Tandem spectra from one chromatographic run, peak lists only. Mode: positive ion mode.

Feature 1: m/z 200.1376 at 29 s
Major, > 25 %: 98.9743, 98.9799, 139.9971, 140.0022, 158.9955, 159.0365 | Minor, ≤ 25 %: 98.9715, 158.9884, 159.0026, 159.0293

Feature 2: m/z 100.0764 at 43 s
Major, > 25 %: 100.0765, 100.0793 | Minor, ≤ 25 %: 54.0441, 54.9861, 54.9924, 55.0616, 55.0689, 56.0515, 56.0578, 85.0414

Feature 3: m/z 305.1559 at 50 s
Major, > 25 %: 305.1578 | Minor, ≤ 25 %: 114.0645, 222.9685

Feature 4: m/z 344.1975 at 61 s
Major, > 25 %: 59.0646, 59.0690, 327.0776, 327.0827, 327.1952, 327.2003, 327.2054, 344.1964, 344.2016 | Minor, ≤ 25 %: 286.1384

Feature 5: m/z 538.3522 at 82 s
Major, > 25 %: 281.0389, 505.0960, 521.1138, 538.3516

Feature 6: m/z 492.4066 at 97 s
Major, > 25 %: 492.4059 | Minor, ≤ 25 %: 59.0600, 59.0654, 102.1263, 341.0941, 344.1933, 383.2675, 386.8995, 388.2486, 388.8028

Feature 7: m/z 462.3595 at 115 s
Major, > 25 %: 445.1154, 445.1214 | Minor, ≤ 25 %: 221.1532, 223.1643, 429.0793, 429.0852, 429.0969, 445.1006, 445.3271

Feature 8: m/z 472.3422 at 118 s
Major, > 25 %: 472.3408 | Minor, ≤ 25 %: 74.1028, 145.0414, 173.1352, 295.2209, 314.8860, 320.0164, 333.2196, 368.9909, 455.3678

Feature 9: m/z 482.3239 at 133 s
Major, > 25 %: 184.0786, 482.3279 | Minor, ≤ 25 %: 184.0690, 184.0843, 465.3668, 465.3729

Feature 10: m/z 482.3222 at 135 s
Major, > 25 %: 482.3154, 482.3216 | Minor, ≤ 25 %: 184.0670, 283.1725, 464.3096, 465.3727, 465.3880

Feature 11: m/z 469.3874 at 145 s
Major, > 25 %: 433.3697, 469.3839, 469.3900 | Minor, ≤ 25 %: 85.0299, 415.3457, 433.3580, 451.3742, 452.3714

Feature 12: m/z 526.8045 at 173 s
Major, > 25 %: 526.7998, 526.8063 | Minor, ≤ 25 %: 104.1053, 495.3291, 509.3955, 510.3207

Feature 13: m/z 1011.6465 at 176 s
Major, > 25 %: 991.6819, 1011.6432, 1011.6522 | Minor, ≤ 25 %: 991.6552, 991.7219

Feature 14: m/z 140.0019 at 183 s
Major, > 25 %: 98.9758, 98.9786, 140.0055 | Minor, ≤ 25 %: 54.9842, 54.9936, 58.0666, 58.0763, 96.0764, 98.9842

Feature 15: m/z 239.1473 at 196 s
Major, > 25 %: 239.1486 | Minor, ≤ 25 %: 59.0719, 89.0563, 89.0630, 133.0832, 170.0834, 177.1143, 180.9766, 221.1324, 221.1555

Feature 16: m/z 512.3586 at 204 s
Major, > 25 %: 512.3549, 512.3613 | Minor, ≤ 25 %: 59.0600, 104.1033, 406.8252, 431.4559, 452.1838, 453.2360, 471.1719, 477.3133

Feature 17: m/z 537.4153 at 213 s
Major, > 25 %: 281.0530, 282.0534, 520.1269, 520.1365, 520.1526, 537.4106

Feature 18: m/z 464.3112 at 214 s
Major, > 25 %: 464.3095 | Minor, ≤ 25 %: 223.0695, 343.0146, 429.0708, 431.0750, 447.1062, 447.1122, 447.1181, 447.1241, 447.1361

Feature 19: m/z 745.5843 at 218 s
Major, > 25 %: 745.5799, 745.5876, 745.5953 | Minor, ≤ 25 %: 386.9272, 557.7639, 662.8696, 683.4192, 683.7627, 684.5129, 685.4448

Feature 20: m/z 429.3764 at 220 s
Major, > 25 %: 429.3753, 429.3812 | Minor, ≤ 25 %: 59.0612

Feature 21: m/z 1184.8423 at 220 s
Major, > 25 %: 1184.8373, 1184.8469 | Minor, ≤ 25 %: 789.5812, 936.7288, 1081.0620, 1092.0671, 1119.5712, 1122.9823, 1123.1385, 1123.8300

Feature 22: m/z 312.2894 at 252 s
Major, > 25 %: 312.2896 | Minor, ≤ 25 %: 165.1321, 245.2215, 245.2304, 263.2273, 263.2388, 263.2457, 295.2627, 295.2676, 295.2724

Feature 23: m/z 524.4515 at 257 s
Major, > 25 %: 507.4200, 507.4296, 507.4391, 524.4446, 524.4543 | Minor, ≤ 25 %: 506.3798

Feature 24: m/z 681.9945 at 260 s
Major, > 25 %: 681.9889, 681.9999 | Minor, ≤ 25 %: 673.4702

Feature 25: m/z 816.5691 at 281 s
Major, > 25 %: 798.5472, 798.5671, 816.5585, 816.5667, 816.5747 | Minor, ≤ 25 %: 184.0709, 780.5393, 798.5352, 798.5792

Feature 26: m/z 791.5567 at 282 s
Major, > 25 %: 791.5518, 791.5598, 791.5677 | Minor, ≤ 25 %: 370.7201, 391.2835

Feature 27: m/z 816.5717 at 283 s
Major, > 25 %: 798.5544, 798.5824, 816.5699 | Minor, ≤ 25 %: 780.5070, 780.5701, 798.5265, 798.5424

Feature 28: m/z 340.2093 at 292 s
Major, > 25 %: 340.2082 | Minor, ≤ 25 %: 59.0667, 71.0782, 128.0547, 209.1352, 236.9322, 239.1361, 255.1328, 255.1667, 280.9805

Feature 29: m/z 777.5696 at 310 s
Major, > 25 %: 777.5584, 777.5742 | Minor, ≤ 25 %: 59.0754, 392.2876, 500.8664, 609.8183, 684.2025, 684.5610, 684.6276, 686.9734

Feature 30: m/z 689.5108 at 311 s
Major, > 25 %: 689.5018, 689.5129 | Minor, ≤ 25 %: 227.0377, 281.2029, 606.3207, 626.4230, 627.8029, 628.2455, 629.1878, 629.4678

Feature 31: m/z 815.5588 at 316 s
Major, > 25 %: 797.5510, 797.5589, 815.5511, 815.5632 | Minor, ≤ 25 %: 184.0712, 797.4911, 797.5310, 797.5389, 797.5669

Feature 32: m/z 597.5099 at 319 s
Major, > 25 %: 597.5096 | Minor, ≤ 25 %: 177.1089, 580.4783, 580.4987, 580.5123

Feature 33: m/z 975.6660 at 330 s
Major, > 25 %: 975.6603, 975.6780 | Minor, ≤ 25 %: 59.0622, 549.3972, 972.6352

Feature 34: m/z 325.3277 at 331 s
Major, > 25 %: 325.3247, 325.3323 | Minor, ≤ 25 %: 69.0758, 191.1247, 242.1893, 280.1592

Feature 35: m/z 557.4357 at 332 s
Major, > 25 %: 557.4346 | Minor, ≤ 25 %: 133.0868, 186.2187, 455.5145, 465.4224, 465.4499, 477.3737, 494.9683, 495.9306, 548.8944

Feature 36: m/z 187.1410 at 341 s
Major, > 25 %: 88.0301, 105.0006, 145.0963, 169.9731, 187.1392 | Minor, ≤ 25 %: 59.0699, 60.0917, 104.9934, 105.0267, 127.9458

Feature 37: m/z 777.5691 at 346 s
Major, > 25 %: 777.5583, 777.5702 | Minor, ≤ 25 %: 93.0768, 703.7163, 759.5486, 759.5720

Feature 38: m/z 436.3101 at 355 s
Major, > 25 %: 436.3066, 436.3155 | Minor, ≤ 25 %: 279.1521, 376.2930, 391.2750, 391.2833, 391.2889, 419.4210, 422.7958

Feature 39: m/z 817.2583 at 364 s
Major, > 25 %: 817.2333, 817.2455, 817.2535, 817.2657, 817.2819, 817.5605, 817.5767, 817.5848, 817.5929, 817.6494

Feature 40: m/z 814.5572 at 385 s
Major, > 25 %: 814.5557, 814.5637 | Minor, ≤ 25 %: 184.0675, 780.5654, 796.5345, 796.5825

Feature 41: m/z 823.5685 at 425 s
Major, > 25 %: 823.5634, 823.5714 | Minor, ≤ 25 %: 185.0730, 805.5426

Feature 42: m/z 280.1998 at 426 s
Major, > 25 %: 149.0217, 149.0251, 150.0272, 206.0855, 206.0895 | Minor, ≤ 25 %: 205.0827, 205.0867

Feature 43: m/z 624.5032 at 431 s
Major, > 25 %: 624.4974, 624.5045, 624.5115 | Minor, ≤ 25 %: 143.0885, 171.1154, 477.9138, 518.8080, 521.0374, 542.3101, 564.1796

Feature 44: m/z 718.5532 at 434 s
Major, > 25 %: 718.5466, 718.5541 | Minor, ≤ 25 %: 123.0788, 125.0002, 184.0674, 360.2377, 415.8786, 429.3261, 537.3498, 569.8855

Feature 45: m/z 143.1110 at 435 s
Major, > 25 %: 59.0637, 82.9955, 84.0790, 84.0842, 101.0105, 101.1028, 101.1071, 102.0911, 143.1073

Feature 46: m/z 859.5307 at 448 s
Major, > 25 %: 599.4836, 599.4940, 599.5044, 599.5114, 859.5204, 859.5287, 859.5411 | Minor, ≤ 25 %: 599.4733

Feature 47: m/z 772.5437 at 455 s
Major, > 25 %: 772.5353, 772.5432, 772.5510 | Minor, ≤ 25 %: 184.0709, 701.5703

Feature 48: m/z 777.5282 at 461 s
Major, > 25 %: 777.5242, 777.5321 | Minor, ≤ 25 %: 184.0695

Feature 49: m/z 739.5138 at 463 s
Major, > 25 %: 739.5096 | Minor, ≤ 25 %: 368.2820, 444.2410, 687.2264, 701.5305

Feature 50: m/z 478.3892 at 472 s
Major, > 25 %: 88.1109, 88.1136, 478.3925 | Minor, ≤ 25 %: 59.0590, 88.1215

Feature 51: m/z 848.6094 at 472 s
Major, > 25 %: 571.5327, 571.5462, 571.5698, 831.5543, 831.5665, 831.5787, 831.5909, 848.6021, 848.6104

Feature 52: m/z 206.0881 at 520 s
Major, > 25 %: 149.0202, 149.0271, 150.0222, 150.0257, 206.0917 | Minor, ≤ 25 %: 70.0706, 93.0335, 102.1339, 113.0682, 146.9166

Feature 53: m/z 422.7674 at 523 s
Major, > 25 %: 367.1921, 367.2003, 422.7613, 422.7729 | Minor, ≤ 25 %: 295.1904, 368.2244

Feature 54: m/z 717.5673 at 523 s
Major, > 25 %: 717.5577, 717.5691 | Minor, ≤ 25 %: 184.0675, 185.0694, 186.1050, 454.3446, 540.2256, 602.4923, 605.8645, 610.9212

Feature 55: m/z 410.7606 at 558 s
Major, > 25 %: 343.1804, 343.1908, 343.1960, 410.7602, 410.7659 | Minor, ≤ 25 %: 343.2065

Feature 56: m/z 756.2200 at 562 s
Major, > 25 %: 184.0714

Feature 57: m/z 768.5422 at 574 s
Major, > 25 %: 768.5376, 768.5533 | Minor, ≤ 25 %: 627.5109, 759.5707, 760.5679, 766.1776

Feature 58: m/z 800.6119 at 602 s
Major, > 25 %: 800.6027, 800.6146, 800.6226 | Minor, ≤ 25 %: 742.5751, 785.5466, 785.5663, 785.5782, 785.5862, 785.5941, 785.6099

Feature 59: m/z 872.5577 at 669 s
Major, > 25 %: 814.6086, 814.6167, 837.6092, 872.5519, 872.5644

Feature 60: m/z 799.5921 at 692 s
Major, > 25 %: 799.5857, 799.5977 | Minor, ≤ 25 %: 790.5303

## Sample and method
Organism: Homo sapiens
Preparation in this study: Plasma lipid extraction; UPLC (ACQUITY H-Class) coupled to TripleTOF 5600 mass spectrometer.
Sample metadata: clinical group: cervical cancer; material: plasma
Project: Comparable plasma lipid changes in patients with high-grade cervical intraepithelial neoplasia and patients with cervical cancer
